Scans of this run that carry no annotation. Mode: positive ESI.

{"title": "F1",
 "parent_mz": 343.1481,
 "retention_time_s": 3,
 "mass_to_charge": [105.032, 106.039, 141.831, 151.018, 163.074, 164.077, 205.111, 215.026, 245.018, 254.041, 269.064, 283.046, 286.068, 320.074],
 "abundance": [45, 3, 4, 4, 100, 16, 4, 4, 4, 4, 6, 4, 4, 5]}

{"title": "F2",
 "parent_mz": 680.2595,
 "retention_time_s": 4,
 "mass_to_charge": [146.958, 244.775, 298.861, 316.895, 334.143, 337.102, 338.109, 339.102, 365.134, 366.136, 452.943, 452.977, 458.482, 508.099, 535.491, 576.995],
 "abundance": [5, 4, 5, 4, 5, 62, 8, 3, 100, 21, 4, 5, 5, 4, 6, 4]}

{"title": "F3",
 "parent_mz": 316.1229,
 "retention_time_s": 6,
 "mass_to_charge": [98.989, 105.034, 106.033, 116.014, 119.049, 149.058, 150.060, 151.060, 169.124, 177.089, 227.034, 256.255, 266.952, 273.036, 276.928, 285.095, 294.945, 313.918],
 "abundance": [6, 28, 10, 5, 5, 100, 17, 6, 6, 6, 5, 5, 5, 5, 5, 7, 5, 6]}

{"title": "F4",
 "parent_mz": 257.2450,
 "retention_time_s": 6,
 "mass_to_charge": [105.031, 115.076, 131.110, 137.129, 139.113, 163.075, 165.090, 184.104, 187.916, 212.184, 217.086, 223.130, 236.082, 237.910, 239.125, 247.064, 254.944, 257.247],
 "abundance": [18, 6, 5, 7, 6, 46, 6, 6, 6, 7, 7, 9, 6, 7, 34, 6, 6, 100]}

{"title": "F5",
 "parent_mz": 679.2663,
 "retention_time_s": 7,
 "mass_to_charge": [149.062, 216.021, 233.074, 293.016, 317.057, 336.378, 337.103, 338.109, 339.095, 344.153, 365.134, 366.138, 367.143, 539.150, 573.814, 578.166, 588.075],
 "abundance": [4, 4, 4, 5, 4, 4, 35, 16, 4, 4, 100, 23, 8, 4, 5, 5, 4]}

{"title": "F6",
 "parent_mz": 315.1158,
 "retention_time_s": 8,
 "mass_to_charge": [105.013, 105.032, 106.036, 121.101, 148.986, 149.059, 150.064, 151.074, 157.080, 163.074, 179.094, 193.125, 237.217, 248.199, 273.120, 287.923, 291.039, 293.088],
 "abundance": [4, 25, 6, 4, 3, 100, 15, 7, 4, 4, 4, 3, 5, 4, 4, 5, 4, 6]}

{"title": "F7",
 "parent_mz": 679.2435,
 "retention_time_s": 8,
 "mass_to_charge": [161.007, 335.183, 337.104, 338.110, 365.134, 366.137, 367.134, 367.167, 380.044, 635.154],
 "abundance": [4, 4, 67, 18, 100, 31, 5, 4, 4, 4]}

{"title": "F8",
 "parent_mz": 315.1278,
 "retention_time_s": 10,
 "mass_to_charge": [105.032, 111.120, 112.922, 132.111, 149.059, 150.061, 151.068, 182.978, 191.952, 199.091, 211.134, 214.059, 230.990, 240.070, 254.960, 261.217, 275.059, 296.128],
 "abundance": [22, 4, 4, 4, 100, 14, 4, 4, 4, 3, 3, 4, 4, 5, 4, 4, 4, 3]}

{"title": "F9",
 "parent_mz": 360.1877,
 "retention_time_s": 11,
 "mass_to_charge": [105.034, 106.036, 122.079, 163.074, 164.078, 343.146, 344.146],
 "abundance": [35, 4, 3, 100, 17, 8, 4]}

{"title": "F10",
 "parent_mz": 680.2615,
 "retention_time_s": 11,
 "mass_to_charge": [166.084, 261.114, 285.889, 318.124, 329.905, 337.102, 338.116, 339.111, 365.133, 365.237, 366.138, 367.142, 389.925, 593.047],
 "abundance": [4, 5, 4, 4, 5, 60, 5, 7, 100, 4, 39, 8, 5, 4]}

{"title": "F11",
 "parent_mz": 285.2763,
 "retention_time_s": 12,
 "mass_to_charge": [105.032, 130.097, 165.096, 173.063, 173.160, 181.039, 203.069, 208.143, 213.088, 218.923, 231.111, 242.950, 243.160, 257.082, 260.989, 267.015, 267.059, 285.277],
 "abundance": [8, 7, 8, 8, 9, 8, 7, 8, 7, 7, 7, 7, 8, 8, 7, 8, 7, 100]}

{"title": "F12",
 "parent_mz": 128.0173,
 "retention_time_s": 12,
 "mass_to_charge": [106.035, 110.008, 110.974, 111.008, 112.006, 114.044, 115.025, 117.047, 128.019],
 "abundance": [11, 79, 15, 40, 15, 7, 8, 11, 100]}

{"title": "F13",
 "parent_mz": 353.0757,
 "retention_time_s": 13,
 "mass_to_charge": [105.034, 124.993, 149.026, 207.020, 232.925, 237.045, 264.074, 272.063, 296.980, 305.194, 316.056, 318.968, 329.070, 330.399, 333.939, 351.125, 351.215, 353.080],
 "abundance": [6, 5, 5, 4, 4, 5, 9, 9, 5, 5, 5, 7, 5, 5, 5, 5, 14, 100]}

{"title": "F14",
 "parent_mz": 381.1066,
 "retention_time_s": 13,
 "mass_to_charge": [124.993, 140.912, 144.947, 180.961, 198.962, 203.054, 232.943, 255.856, 260.979, 297.220, 313.206, 317.024, 335.031, 337.026, 354.433, 356.026, 359.227, 381.108],
 "abundance": [6, 5, 5, 5, 5, 21, 6, 5, 6, 5, 7, 6, 11, 8, 5, 6, 6, 100]}

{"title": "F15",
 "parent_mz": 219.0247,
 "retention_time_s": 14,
 "mass_to_charge": [98.975, 105.032, 110.976, 119.019, 125.016, 158.991, 161.027, 164.029, 177.003, 177.051, 178.026, 191.037, 200.044, 201.004, 201.050, 203.053, 209.048, 219.025],
 "abundance": [11, 7, 8, 7, 4, 5, 4, 6, 6, 4, 4, 36, 59, 7, 6, 9, 15, 100]}

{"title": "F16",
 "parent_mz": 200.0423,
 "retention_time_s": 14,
 "mass_to_charge": [98.975, 109.024, 110.975, 112.006, 128.020, 128.984, 145.048, 146.021, 155.028, 158.995, 163.059, 164.037, 170.032, 180.084, 181.091, 182.032, 191.037, 200.043],
 "abundance": [24, 10, 9, 8, 7, 10, 8, 8, 13, 12, 23, 12, 9, 14, 8, 11, 67, 100]}

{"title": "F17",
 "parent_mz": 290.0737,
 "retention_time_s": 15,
 "mass_to_charge": [98.975, 110.012, 127.044, 134.020, 155.030, 158.996, 191.039, 200.043, 201.008, 201.048, 202.042, 203.048, 209.048, 249.043, 272.067, 281.070, 290.075],
 "abundance": [5, 5, 3, 3, 3, 6, 10, 100, 4, 9, 4, 3, 15, 11, 4, 4, 26]}

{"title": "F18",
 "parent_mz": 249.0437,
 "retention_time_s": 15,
 "mass_to_charge": [129.002, 131.003, 143.017, 147.012, 149.015, 149.035, 155.019, 158.990, 161.030, 173.033, 189.024, 190.026, 191.025, 200.049, 207.035, 210.026, 219.031, 249.044],
 "abundance": [13, 7, 8, 23, 6, 6, 8, 6, 16, 6, 29, 9, 7, 6, 8, 8, 7, 100]}

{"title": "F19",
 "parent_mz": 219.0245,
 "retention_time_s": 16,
 "mass_to_charge": [98.973, 101.010, 105.030, 129.002, 146.027, 170.033, 170.066, 184.053, 187.029, 191.037, 195.990, 200.044, 201.012, 201.051, 203.054, 209.044, 210.049, 219.026],
 "abundance": [3, 3, 3, 3, 3, 3, 3, 3, 3, 7, 3, 42, 3, 3, 3, 9, 3, 100]}

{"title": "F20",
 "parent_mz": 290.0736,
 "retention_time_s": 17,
 "mass_to_charge": [98.975, 127.037, 128.025, 132.025, 137.024, 146.025, 158.995, 161.030, 174.988, 191.036, 200.043, 201.046, 209.049, 219.021, 221.062, 249.045, 281.069, 290.073],
 "abundance": [6, 6, 3, 4, 3, 8, 5, 4, 4, 13, 100, 9, 17, 6, 5, 6, 4, 20]}

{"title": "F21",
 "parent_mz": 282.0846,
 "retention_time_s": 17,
 "mass_to_charge": [127.039, 143.019, 145.047, 155.016, 157.013, 173.028, 183.047, 185.028, 186.026, 192.054, 193.056, 201.060, 203.041, 262.132, 263.063, 264.067, 273.080, 282.087],
 "abundance": [8, 10, 12, 15, 7, 14, 17, 7, 7, 100, 8, 11, 8, 7, 8, 8, 10, 13]}

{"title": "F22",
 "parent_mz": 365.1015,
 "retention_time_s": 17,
 "mass_to_charge": [139.047, 155.027, 174.968, 185.031, 185.061, 200.042, 203.052, 209.038, 212.045, 239.070, 245.059, 264.070, 266.056, 273.079, 274.082, 275.076, 290.075, 349.069],
 "abundance": [35, 22, 27, 20, 22, 52, 62, 21, 22, 21, 24, 53, 21, 100, 24, 22, 57, 22]}

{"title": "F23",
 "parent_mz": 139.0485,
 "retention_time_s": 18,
 "mass_to_charge": [93.044, 95.047, 98.071, 98.976, 111.007, 112.087, 120.038, 121.039, 122.022, 122.040, 122.070, 128.026, 137.064, 139.050],
 "abundance": [15, 4, 4, 4, 4, 4, 5, 42, 4, 8, 5, 5, 10, 100]}

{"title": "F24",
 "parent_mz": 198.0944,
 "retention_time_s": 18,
 "mass_to_charge": [119.017, 127.038, 130.018, 137.031, 138.061, 144.006, 145.049, 146.017, 161.022, 163.059, 164.034, 168.045, 176.040, 180.085, 182.036, 182.092, 196.062, 198.093],
 "abundance": [9, 26, 9, 9, 9, 10, 100, 10, 9, 78, 11, 12, 9, 54, 9, 9, 9, 54]}

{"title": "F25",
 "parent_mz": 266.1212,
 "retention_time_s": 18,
 "mass_to_charge": [98.063, 102.052, 111.118, 113.008, 136.064, 156.036, 164.069, 173.031, 185.033, 191.033, 192.054, 193.055, 200.043, 203.039, 210.026, 230.101, 248.113, 266.121],
 "abundance": [10, 9, 9, 11, 9, 10, 9, 17, 10, 10, 14, 9, 19, 14, 9, 20, 94, 100]}

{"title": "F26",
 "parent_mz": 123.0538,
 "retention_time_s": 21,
 "mass_to_charge": [96.042, 104.068, 106.068, 107.071, 121.039, 123.055],
 "abundance": [8, 19, 8, 5, 77, 100]}

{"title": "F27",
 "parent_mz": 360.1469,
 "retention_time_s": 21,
 "mass_to_charge": [105.033, 106.034, 127.040, 136.075, 145.050, 163.074, 164.077, 182.085, 310.080, 325.118, 343.148],
 "abundance": [43, 4, 5, 4, 4, 100, 16, 4, 3, 7, 5]}

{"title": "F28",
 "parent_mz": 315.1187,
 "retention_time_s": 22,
 "mass_to_charge": [96.091, 105.033, 109.068, 117.083, 125.938, 145.017, 149.058, 150.065, 165.020, 178.029, 182.094, 203.010, 215.026, 224.075, 250.007, 285.286, 295.154, 300.138],
 "abundance": [6, 36, 7, 6, 8, 6, 100, 11, 7, 7, 6, 7, 6, 7, 6, 12, 7, 7]}

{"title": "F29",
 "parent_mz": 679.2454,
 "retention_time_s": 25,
 "mass_to_charge": [147.045, 149.062, 216.062, 274.034, 279.950, 325.118, 332.303, 335.176, 337.102, 338.101, 358.827, 365.134, 366.140, 367.850, 388.921, 415.075, 573.172, 580.142],
 "abundance": [6, 9, 5, 5, 7, 6, 8, 5, 72, 10, 7, 100, 26, 6, 6, 7, 6, 6]}

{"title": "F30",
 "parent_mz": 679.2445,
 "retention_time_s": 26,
 "mass_to_charge": [105.034, 149.065, 164.920, 217.045, 264.062, 284.999, 285.997, 310.885, 329.024, 337.101, 338.099, 365.135, 366.138, 367.139, 412.143, 475.698, 523.096, 527.164],
 "abundance": [7, 7, 7, 7, 9, 9, 7, 10, 7, 74, 10, 100, 27, 13, 8, 11, 9, 8]}

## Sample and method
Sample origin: Homo sapiens
Instrument: maXis
Material: skin swab
Title: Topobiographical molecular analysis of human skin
